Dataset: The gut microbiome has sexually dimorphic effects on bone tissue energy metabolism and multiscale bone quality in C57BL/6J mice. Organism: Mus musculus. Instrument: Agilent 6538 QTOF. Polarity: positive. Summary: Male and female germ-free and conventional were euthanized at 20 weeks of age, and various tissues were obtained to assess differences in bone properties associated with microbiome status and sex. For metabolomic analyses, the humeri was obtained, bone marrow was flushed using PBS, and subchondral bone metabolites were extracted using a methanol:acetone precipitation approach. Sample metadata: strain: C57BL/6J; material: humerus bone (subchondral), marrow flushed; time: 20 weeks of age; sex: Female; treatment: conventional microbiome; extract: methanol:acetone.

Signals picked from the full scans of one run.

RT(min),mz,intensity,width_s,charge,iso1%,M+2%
14.36,215.124,1.1e3,15,-,-,-
14.36,110.970,9.4e2,12,-,-,-
14.38,214.136,1.8e3,89,-,-,-
14.38,162.123,1.6e3,16,-,-,-
14.38,295.188,1.4e3,35,-,-,-
14.38,160.176,1.2e3,33,-,-,-
14.40,114.955,1.8e3,10,-,-,-
14.40,193.904,1.4e3,16,-,-,-
14.40,120.949,1.2e3,12,-,-,-
14.40,262.918,1.0e3,27,-,-,-
14.42,231.900,1.7e3,11,-,-,-
14.42,288.918,1.3e3,41,-,-,-
14.45,130.155,1.5e3,30,-,-,-
14.45,177.955,1.1e3,8,-,-,-
14.47,126.965,1.5e3,12,-,-,-
14.47,102.127,1.2e3,22,-,-,-
14.49,220.927,1.5e3,18,-,-,-
14.49,116.973,1.2e3,19,-,-,-
14.51,137.106,3.0e3,59,-,-,-
14.51,285.276,1.9e3,27,-,-,-
14.51,1221.976,1.6e3,121,-,-,-
14.51,269.129,9.8e2,12,-,-,-
14.51,218.915,9.2e2,27,-,-,-
14.54,158.976,1.5e3,12,-,-,-
14.56,102.940,1.2e3,16,-,-,-
14.56,267.113,1.0e3,19,-,-,-
14.58,231.905,2.3e3,60,-,-,-
14.58,114.951,1.8e3,14,-,-,-
14.58,111.943,1.5e3,25,-,-,-
14.58,106.062,1.1e3,14,-,-,-
14.58,319.219,8.1e2,11,-,-,-
14.61,166.128,1.6e3,26,-,-,-
14.61,120.078,8.7e2,16,-,-,-
14.63,239.234,1.1e3,11,-,-,-
14.63,158.959,1.1e3,18,-,-,-
14.63,162.916,1.0e3,10,-,-,-
14.63,126.062,1.0e3,10,-,-,-
14.65,285.271,2.2e3,41,-,-,-
14.65,240.953,1.6e3,12,-,-,-
14.65,110.056,1.1e3,16,-,-,-
14.67,214.915,3.2e3,139,-,-,-
14.67,226.901,1.9e3,26,-,-,-
14.67,256.902,9.4e2,10,-,-,-
14.70,328.860,1.1e3,23,-,-,-
14.74,111.940,1.5e3,18,-,-,-
14.76,116.928,1.7e3,30,-,-,-
14.76,110.067,1.6e3,102,-,-,-
14.76,114.955,1.2e3,10,-,-,-
14.76,126.997,9.9e2,12,-,-,-
14.79,215.083,1.1e3,23,-,-,-
14.81,110.974,1.1e3,19,-,-,-
14.83,105.940,1.4e3,20,-,-,-
14.85,132.099,1.0e3,23,-,-,-
14.88,301.134,2.1e3,44,-,-,-
14.88,220.932,1.5e3,7,-,-,-
14.90,215.119,1.5e3,16,-,-,-
14.92,226.948,2.3e3,57,-,-,-
14.92,239.234,1.2e3,27,-,-,-
14.92,243.936,1.2e3,31,-,-,-
14.92,134.940,1.0e3,11,-,-,-
14.95,305.154,1.9e3,45,-,-,-
14.95,305.239,8.9e2,12,-,-,-
14.97,116.928,1.6e3,26,-,-,-
14.97,220.875,1.1e3,12,-,-,-
14.97,269.129,9.9e2,8,-,-,-
14.97,291.187,7.5e2,10,-,-,-
14.99,285.271,2.3e3,56,-,-,-
14.99,100.074,1.3e3,35,-,-,-
14.99,102.127,9.8e2,10,-,-,-
15.01,193.991,1.4e3,14,-,-,-
15.01,193.904,1.2e3,29,-,-,-
15.04,128.948,1.3e3,23,-,-,-
15.04,109.987,7.9e2,15,-,-,-
15.06,248.893,1.8e3,60,-,-,-
15.06,114.951,1.7e3,29,-,-,-
15.06,243.888,1.1e3,15,-,-,-
15.06,161.101,7.6e2,11,-,-,-
15.08,120.964,3.3e3,52,-,-,-
15.08,126.965,1.5e3,12,-,-,-
15.08,204.884,1.3e3,16,-,-,-
15.08,175.118,9.0e2,12,-,-,-
15.10,134.887,2.5e3,18,-,-,-
15.10,110.945,1.7e3,10,-,-,-
15.15,105.940,1.6e3,18,-,-,-
15.17,215.119,1.5e3,25,-,-,-
15.17,296.888,1.1e3,7,-,-,-
15.17,319.219,9.6e2,26,-,-,-
15.17,240.958,8.9e2,7,-,-,-
15.20,205.905,1.6e3,64,-,-,-
15.20,288.918,1.1e3,5,-,-,-
15.22,114.955,1.4e3,14,-,-,-
15.22,1243.958,1.3e3,181,-,-,-
15.24,267.113,1.0e3,18,-,-,-
15.24,425.210,8.7e2,7,-,-,-
15.26,137.106,2.5e3,40,-,-,-
15.26,111.940,1.5e3,37,-,-,-
15.26,158.959,1.4e3,22,-,-,-
15.26,100.932,1.1e3,16,-,-,-
15.29,226.152,1.0e3,11,-,-,-
15.29,276.886,9.9e2,15,-,-,-
15.31,243.888,1.3e3,10,-,-,-
15.31,258.247,1.1e3,16,-,-,-
15.33,240.953,1.7e3,20,-,-,-
15.33,134.891,1.5e3,26,-,-,-
15.35,166.128,1.0e3,14,-,-,-
15.38,250.174,1.2e3,15,-,-,-
15.38,126.997,9.9e2,26,-,-,-
15.40,160.176,1.4e3,45,-,-,-
15.40,126.062,1.3e3,11,-,-,-
15.40,162.123,1.3e3,33,-,-,-
15.42,132.099,1.3e3,19,-,-,-
15.42,102.940,1.0e3,10,-,-,-
15.45,132.063,2.3e3,12,-,-,-
15.45,161.977,1.4e3,42,-,-,-
15.47,116.928,1.9e3,7,-,-,-
15.47,220.880,1.5e3,20,-,-,-
15.47,128.948,1.1e3,11,-,-,-
15.47,193.991,1.1e3,14,-,-,-
15.47,110.056,1.0e3,8,-,-,-
15.49,110.941,1.9e3,25,-,-,-
15.49,243.936,1.6e3,19,-,-,-
15.49,267.113,1.3e3,25,-,-,-
15.49,262.918,1.1e3,20,-,-,-
15.49,120.952,8.8e2,11,-,-,-
15.49,319.219,7.9e2,15,-,-,-
15.51,305.148,1.6e3,5,-,-,-
15.51,193.923,1.5e3,18,-,-,-
15.51,115.975,1.3e3,12,-,-,-
15.51,114.088,1.3e3,26,-,-,-
15.51,295.188,9.5e2,27,-,-,-
15.54,243.888,1.3e3,16,-,-,-
15.54,114.914,1.2e3,16,-,-,-
15.54,164.992,1.0e3,26,-,-,-
15.56,120.968,2.1e3,11,-,-,-
15.56,124.036,9.1e2,14,-,-,-
15.58,217.097,4.3e3,27,-,-,-
15.58,126.957,1.4e3,26,-,-,-
15.58,245.127,1.3e3,30,-,-,-
15.58,102.127,1.2e3,8,-,-,-
15.60,297.164,1.4e3,27,-,-,-
15.63,114.951,1.4e3,14,-,-,-
15.65,148.110,1.1e3,16,-,-,-
15.65,269.129,1.0e3,33,-,-,-
15.67,100.928,2.1e3,128,-,-,-
15.67,174.874,1.7e3,54,-,-,-
15.67,109.099,9.7e2,15,-,-,-
15.72,301.134,1.9e3,136,-,-,-
15.72,126.997,1.5e3,11,-,-,-
15.72,288.918,1.2e3,46,-,-,-
15.72,193.928,1.1e3,12,-,-,-
15.72,114.088,1.0e3,8,-,-,-
15.74,143.995,2.1e3,18,-,-,-
15.74,168.951,1.4e3,10,-,-,-
15.74,132.899,1.1e3,8,-,-,-
15.76,305.154,2.0e3,29,-,-,-
15.76,250.174,8.2e2,12,-,-,-
15.79,245.133,1.2e3,12,-,-,-
15.79,240.958,1.1e3,19,-,-,-
15.81,120.968,2.8e3,19,-,-,-
15.81,234.902,7.2e2,11,-,-,-
15.83,141.957,2.2e3,35,-,-,-
15.83,245.095,1.5e3,19,-,-,-
15.85,231.905,1.5e3,27,-,-,-
15.88,111.943,1.6e3,27,-,-,-
15.88,220.932,1.6e3,42,-,-,-
15.88,267.261,1.1e3,12,-,-,-
15.88,319.219,9.9e2,11,-,-,-
15.88,289.119,9.1e2,40,-,-,-
15.90,110.056,1.0e3,16,-,-,-
15.92,141.953,2.9e3,12,-,-,-
15.92,193.923,1.6e3,25,-,-,-
15.92,124.036,1.1e3,11,-,-,-
15.94,161.977,1.7e3,38,-,-,-
15.94,243.936,1.3e3,46,-,-,-
15.94,214.141,1.3e3,15,-,-,-
15.99,193.991,1.2e3,18,-,-,-
15.99,236.851,9.9e2,19,-,-,-
16.01,285.276,2.1e3,38,-,-,-
16.01,114.955,2.1e3,19,-,-,-
16.04,217.103,4.5e3,42,-,-,-
16.04,108.961,1.7e3,10,-,-,-
16.04,218.915,1.2e3,48,-,-,-
16.06,212.140,1.2e3,10,-,-,-
16.06,120.078,1.2e3,14,-,-,-
16.06,130.894,1.1e3,12,-,-,-
16.06,124.148,1.0e3,12,-,-,-
16.06,289.155,9.6e2,14,-,-,-
16.06,204.884,8.8e2,10,-,-,-
16.08,262.918,1.0e3,49,-,-,-
16.10,214.136,1.5e3,35,-,-,-
16.10,173.076,1.5e3,8,-,-,-
16.10,297.164,1.2e3,22,-,-,-
16.10,123.135,1.1e3,112,-,-,-
16.13,240.953,1.7e3,57,-,-,-
16.13,258.247,8.2e2,12,-,-,-
16.15,138.097,6.1e3,23,-,-,-
16.17,136.996,3.0e3,87,-,-,-
16.17,102.127,1.2e3,12,-,-,-
16.19,324.886,1.1e3,11,-,-,-
16.22,120.964,2.9e3,19,-,-,-
